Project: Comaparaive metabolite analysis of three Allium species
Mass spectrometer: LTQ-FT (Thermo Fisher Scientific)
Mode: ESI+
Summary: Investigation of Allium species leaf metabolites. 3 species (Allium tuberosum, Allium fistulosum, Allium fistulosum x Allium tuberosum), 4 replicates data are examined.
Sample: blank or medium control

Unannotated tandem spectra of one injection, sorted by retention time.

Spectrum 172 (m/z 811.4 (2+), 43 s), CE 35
picco 666.1: 12; picco 680.1: 47; picco 681.1: 7; picco 722.5: 8; picco 723.1: 5; picco 727.8: 4; picco 736.6: 100; picco 737.5: 12; picco 788.2: 18; picco 789.0: 4
picco 793.2: 5; picco 794.1: 4; picco 1065.5: 7; picco 1164.5: 14; picco 1165.6: 9; picco 1166.6: 3; picco 1221.6: 6; picco 1222.6: 4

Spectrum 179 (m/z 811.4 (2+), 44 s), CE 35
picco 666.0: 24; picco 680.1: 100; picco 681.0: 20; picco 722.6: 21; picco 736.3: 99; picco 737.0: 72; picco 737.6: 32; picco 788.1: 41; picco 789.0: 9; picco 793.6: 13
picco 801.6: 12; picco 994.5: 6; picco 1065.5: 13; picco 1066.5: 7; picco 1164.5: 31; picco 1165.6: 18; picco 1166.5: 7; picco 1221.6: 13

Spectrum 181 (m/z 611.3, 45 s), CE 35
picco 195.2: 13; picco 196.2: 6; picco 236.2: 7; picco 237.1: 5; picco 365.3: 7; picco 366.2: 10; picco 368.2: 6; picco 369.3: 10; picco 397.3: 42; picco 398.3: 97
picco 399.3: 18; picco 436.2: 6; picco 437.2: 14; picco 448.2: 42; picco 449.2: 100; picco 450.2: 29; picco 578.3: 23; picco 579.3: 9

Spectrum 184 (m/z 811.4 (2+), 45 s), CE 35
picco 666.1: 12; picco 679.9: 27; picco 680.5: 24; picco 722.7: 12; picco 727.7: 5; picco 736.6: 100; picco 737.5: 20; picco 788.2: 18; picco 793.3: 6; picco 794.1: 4
picco 801.7: 5; picco 994.4: 4; picco 1065.5: 6; picco 1066.5: 4; picco 1164.6: 17; picco 1165.6: 10; picco 1221.5: 7; picco 1222.6: 4

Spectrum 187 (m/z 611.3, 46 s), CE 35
picco 195.1: 15; picco 196.2: 7; picco 236.2: 6; picco 237.1: 4; picco 365.4: 5; picco 366.3: 11; picco 368.2: 7; picco 369.2: 10; picco 397.2: 40; picco 398.2: 100
picco 399.3: 18; picco 436.2: 9; picco 437.2: 12; picco 448.2: 56; picco 449.2: 98; picco 450.3: 25; picco 578.3: 31; picco 579.3: 8

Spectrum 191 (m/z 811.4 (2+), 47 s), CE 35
picco 666.1: 12; picco 679.8: 24; picco 680.5: 25; picco 722.6: 11; picco 736.6: 100; picco 737.5: 12; picco 788.1: 17; picco 789.0: 4; picco 793.6: 6; picco 801.7: 6
picco 994.4: 4; picco 1065.4: 7; picco 1066.5: 3; picco 1164.6: 16; picco 1165.5: 9; picco 1166.6: 3; picco 1221.6: 6; picco 1222.6: 4

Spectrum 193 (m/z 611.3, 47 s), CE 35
picco 195.1: 11; picco 196.2: 6; picco 236.2: 6; picco 365.4: 7; picco 366.2: 11; picco 368.2: 5; picco 369.2: 11; picco 397.2: 40; picco 398.2: 95; picco 399.2: 17
picco 436.2: 6; picco 437.2: 13; picco 448.2: 42; picco 449.2: 100; picco 450.2: 21; picco 578.2: 30; picco 579.3: 10; picco 593.3: 5

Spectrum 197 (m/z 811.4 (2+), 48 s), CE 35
picco 666.1: 21; picco 679.8: 50; picco 680.5: 39; picco 722.7: 23; picco 728.0: 5; picco 736.3: 100; picco 737.1: 87; picco 738.0: 7; picco 788.1: 31; picco 789.1: 8
picco 793.6: 11; picco 801.6: 9; picco 1065.5: 13; picco 1066.6: 6; picco 1164.5: 27; picco 1165.5: 16; picco 1221.6: 10; picco 1222.6: 8

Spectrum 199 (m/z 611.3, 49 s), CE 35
picco 195.1: 12; picco 196.2: 6; picco 236.2: 5; picco 365.3: 7; picco 366.3: 13; picco 367.2: 4; picco 368.2: 5; picco 369.2: 10; picco 397.3: 41; picco 398.3: 89
picco 399.3: 20; picco 436.3: 8; picco 437.2: 13; picco 448.2: 44; picco 449.3: 100; picco 450.3: 23; picco 578.2: 28; picco 579.3: 11

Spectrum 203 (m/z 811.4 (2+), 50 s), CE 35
picco 666.0: 12; picco 680.0: 46; picco 681.0: 15; picco 722.6: 11; picco 727.6: 4; picco 736.6: 100; picco 737.5: 24; picco 788.1: 16; picco 789.1: 7; picco 793.1: 7
picco 801.7: 6; picco 1065.5: 7; picco 1066.5: 8; picco 1164.5: 19; picco 1165.5: 13; picco 1166.5: 4; picco 1221.6: 6; picco 1222.6: 4

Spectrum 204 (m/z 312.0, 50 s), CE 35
picco 177.0: 7; picco 204.0: 19; picco 206.1: 9; picco 210.0: 5; picco 211.1: 6; picco 246.1: 57; picco 247.1: 11; picco 248.1: 25; picco 249.1: 4; picco 269.2: 4
picco 270.0: 44; picco 284.0: 100

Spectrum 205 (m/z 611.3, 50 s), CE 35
picco 195.1: 13; picco 196.1: 6; picco 236.1: 6; picco 237.1: 5; picco 365.3: 6; picco 366.3: 14; picco 368.3: 5; picco 369.3: 11; picco 397.3: 43; picco 398.3: 93
picco 399.3: 21; picco 436.2: 7; picco 437.2: 15; picco 448.2: 45; picco 449.2: 100; picco 450.2: 26; picco 578.2: 31; picco 579.3: 11

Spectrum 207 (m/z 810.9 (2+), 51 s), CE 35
picco 665.7: 6; picco 666.5: 5; picco 680.1: 53; picco 681.0: 6; picco 722.5: 14; picco 723.4: 4; picco 727.8: 6; picco 736.6: 100; picco 737.4: 10; picco 787.8: 8
picco 788.6: 11; picco 793.1: 7; picco 1065.6: 8; picco 1066.6: 4; picco 1164.5: 17; picco 1165.6: 10; picco 1221.6: 5; picco 1222.7: 4

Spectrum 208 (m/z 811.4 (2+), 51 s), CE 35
picco 666.1: 14; picco 666.8: 6; picco 680.1: 69; picco 681.1: 10; picco 722.7: 14; picco 736.4: 65; picco 737.0: 100; picco 737.9: 7; picco 788.1: 21; picco 793.3: 6
picco 794.3: 6; picco 801.7: 10; picco 1065.5: 8; picco 1066.4: 7; picco 1164.6: 22; picco 1165.6: 14; picco 1221.4: 6; picco 1222.5: 7

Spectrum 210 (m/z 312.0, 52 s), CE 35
picco 177.1: 6; picco 179.1: 3; picco 204.0: 19; picco 206.0: 11; picco 209.2: 4; picco 210.1: 6; picco 211.2: 6; picco 242.0: 3; picco 245.3: 5; picco 246.0: 58
picco 247.1: 17; picco 248.1: 29; picco 249.1: 4; picco 269.9: 55; picco 283.0: 12; picco 284.0: 100

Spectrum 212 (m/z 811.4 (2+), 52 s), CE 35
picco 665.8: 6; picco 666.6: 8; picco 680.1: 40; picco 680.9: 5; picco 722.6: 10; picco 736.6: 100; picco 737.5: 14; picco 787.8: 9; picco 788.6: 8; picco 793.1: 5
picco 794.0: 4; picco 801.6: 5; picco 1065.5: 8; picco 1066.5: 4; picco 1164.5: 15; picco 1165.5: 9; picco 1221.6: 7; picco 1222.6: 4

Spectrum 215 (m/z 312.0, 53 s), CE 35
picco 177.0: 6; picco 203.9: 15; picco 205.9: 8; picco 210.1: 6; picco 211.2: 6; picco 242.0: 4; picco 246.1: 56; picco 247.0: 12; picco 248.0: 29; picco 270.0: 50
picco 283.1: 6; picco 284.0: 100

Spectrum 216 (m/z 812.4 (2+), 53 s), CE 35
picco 666.7: 12; picco 680.2: 23; picco 681.0: 42; picco 682.1: 5; picco 723.3: 12; picco 728.7: 5; picco 736.8: 35; picco 737.7: 100; picco 788.9: 20; picco 789.6: 9
picco 794.3: 8; picco 802.7: 8; picco 1066.5: 5; picco 1067.5: 5; picco 1165.6: 11; picco 1166.6: 13; picco 1167.7: 4; picco 1223.6: 5

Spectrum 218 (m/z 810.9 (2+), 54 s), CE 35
picco 666.1: 25; picco 679.9: 56; picco 680.5: 68; picco 722.6: 28; picco 723.4: 11; picco 727.7: 13; picco 736.3: 100; picco 737.1: 100; picco 788.1: 37; picco 788.9: 10
picco 793.4: 14; picco 794.1: 6; picco 1065.5: 15; picco 1066.6: 8; picco 1164.5: 38; picco 1165.5: 14; picco 1221.7: 17; picco 1222.8: 8

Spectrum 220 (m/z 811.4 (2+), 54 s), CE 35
picco 308.3: 3; picco 666.1: 13; picco 679.8: 24; picco 680.5: 30; picco 722.6: 10; picco 723.5: 4; picco 727.8: 4; picco 736.6: 100; picco 737.5: 13; picco 788.1: 17
picco 793.2: 5; picco 802.2: 8; picco 994.4: 4; picco 1065.5: 7; picco 1164.6: 14; picco 1165.5: 11; picco 1221.6: 6; picco 1222.6: 4

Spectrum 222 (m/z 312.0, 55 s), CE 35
picco 177.0: 5; picco 204.0: 18; picco 206.0: 9; picco 210.1: 4; picco 211.1: 6; picco 246.0: 58; picco 247.0: 15; picco 248.0: 31; picco 249.0: 4; picco 269.8: 49
picco 283.2: 12; picco 284.1: 100

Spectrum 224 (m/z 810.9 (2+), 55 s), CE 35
picco 665.8: 9; picco 666.5: 6; picco 680.1: 59; picco 680.9: 10; picco 722.6: 16; picco 727.5: 7; picco 736.6: 100; picco 737.5: 12; picco 788.1: 23; picco 793.3: 10
picco 801.7: 5; picco 994.4: 5; picco 1065.5: 9; picco 1066.5: 4; picco 1164.5: 24; picco 1165.6: 8; picco 1221.5: 7; picco 1222.6: 6

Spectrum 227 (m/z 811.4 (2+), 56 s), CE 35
picco 665.8: 8; picco 666.6: 8; picco 680.1: 50; picco 681.0: 9; picco 722.6: 12; picco 728.1: 5; picco 736.6: 100; picco 737.6: 17; picco 787.9: 11; picco 788.5: 9
picco 793.5: 11; picco 801.7: 8; picco 1065.6: 7; picco 1066.5: 4; picco 1164.5: 17; picco 1165.5: 9; picco 1221.5: 8; picco 1222.5: 5

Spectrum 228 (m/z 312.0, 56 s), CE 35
picco 177.0: 4; picco 179.0: 3; picco 204.0: 17; picco 206.0: 7; picco 209.0: 3; picco 210.0: 4; picco 211.1: 6; picco 246.1: 50; picco 247.1: 8; picco 248.1: 27
picco 249.1: 5; picco 270.0: 51; picco 284.0: 100

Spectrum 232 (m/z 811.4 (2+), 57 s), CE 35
picco 666.1: 18; picco 680.1: 69; picco 680.9: 12; picco 722.7: 15; picco 723.5: 5; picco 727.7: 9; picco 736.3: 80; picco 737.0: 100; picco 788.1: 27; picco 789.2: 8
picco 793.6: 10; picco 801.7: 9; picco 1065.5: 9; picco 1066.5: 8; picco 1164.5: 17; picco 1165.5: 17; picco 1221.5: 11; picco 1222.6: 9

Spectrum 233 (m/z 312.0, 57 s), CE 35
picco 177.1: 5; picco 203.9: 21; picco 205.0: 3; picco 206.1: 8; picco 209.1: 4; picco 210.1: 6; picco 211.1: 6; picco 245.0: 6; picco 246.1: 59; picco 247.1: 22
picco 248.0: 33; picco 249.1: 4; picco 269.0: 6; picco 270.0: 52; picco 283.2: 18; picco 284.1: 100

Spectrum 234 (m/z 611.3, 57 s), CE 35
picco 195.1: 13; picco 196.1: 6; picco 236.1: 6; picco 237.2: 5; picco 365.2: 5; picco 366.2: 12; picco 369.2: 9; picco 397.2: 44; picco 398.3: 98; picco 399.4: 16
picco 436.2: 7; picco 437.2: 13; picco 448.2: 43; picco 449.2: 100; picco 450.3: 20; picco 578.3: 30; picco 579.3: 8; picco 593.3: 5

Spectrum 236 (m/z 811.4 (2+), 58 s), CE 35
picco 666.1: 18; picco 679.8: 35; picco 680.5: 54; picco 722.5: 11; picco 723.1: 14; picco 727.7: 8; picco 736.3: 74; picco 737.0: 100; picco 738.0: 6; picco 788.2: 24
picco 793.3: 11; picco 794.0: 6; picco 801.8: 7; picco 994.5: 6; picco 1065.5: 9; picco 1164.6: 24; picco 1165.5: 22; picco 1221.7: 10

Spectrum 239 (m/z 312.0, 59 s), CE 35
picco 177.0: 6; picco 204.0: 17; picco 206.0: 10; picco 209.1: 3; picco 210.1: 6; picco 211.0: 7; picco 227.0: 3; picco 246.1: 60; picco 247.1: 15; picco 248.0: 33
picco 249.1: 6; picco 270.0: 50; picco 283.1: 12; picco 284.1: 100

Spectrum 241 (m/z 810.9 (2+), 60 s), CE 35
picco 666.0: 13; picco 679.9: 34; picco 680.5: 25; picco 722.6: 13; picco 727.7: 5; picco 736.6: 100; picco 737.4: 9; picco 788.2: 19; picco 793.2: 8; picco 794.2: 4
picco 801.7: 4; picco 994.4: 5; picco 1065.4: 7; picco 1066.5: 4; picco 1164.5: 16; picco 1165.5: 10; picco 1221.7: 7; picco 1222.7: 4
